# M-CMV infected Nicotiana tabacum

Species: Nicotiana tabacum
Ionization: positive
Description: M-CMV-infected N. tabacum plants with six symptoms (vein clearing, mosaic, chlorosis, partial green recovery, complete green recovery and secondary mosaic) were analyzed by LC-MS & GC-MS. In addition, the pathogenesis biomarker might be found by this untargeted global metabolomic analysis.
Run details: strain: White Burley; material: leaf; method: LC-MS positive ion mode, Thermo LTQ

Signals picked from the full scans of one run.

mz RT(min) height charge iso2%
256.2 6.36 1.6e4 - -
86.2 6.36 1.6e4 - -
223.2 6.36 1.5e4 - -
92.1 6.38 2.9e4 - -
233.0 6.38 1.4e4 - -
105.2 6.38 6.2e4 - -
194.0 6.38 3.5e4 - -
82.9 6.38 3.0e4 - -
298.0 6.38 1.8e4 - -
98.9 6.39 2.4e4 - -
189.0 6.39 1.4e4 - -
90.1 6.40 6.9e4 - -
295.9 6.40 5.1e4 1 -
200.0 6.40 3.4e4 - -
179.3 6.40 3.1e4 - -
188.0 6.40 2.8e4 - -
216.1 6.40 2.2e4 - -
286.2 6.40 1.6e4 - -
300.1 6.40 1.6e4 - -
288.1 6.40 1.5e4 - -
309.3 6.40 1.4e4 - -
214.0 6.40 1.4e4 - -
94.1 6.41 3.9e4 - -
165.0 6.41 3.5e4 - -
232.0 6.41 1.8e4 - -
260.1 6.41 1.3e4 - -
186.1 6.44 5.8e4 - -
219.1 6.45 1.4e4 - -
212.9 6.46 2.4e4 - -
303.5 6.47 1.7e4 - -
105.1 6.56 3.1e4 - -
162.1 6.57 2.0e4 - -
211.0 6.58 1.5e4 - -
209.9 6.68 5.5e4 - -
295.2 6.84 2.6e4 - -
303.5 6.91 2.7e4 - -
294.9 6.92 1.7e4 - -
295.8 7.22 3.2e4 - -
294.9 7.27 1.4e4 - -
295.0 7.43 2.1e4 - -
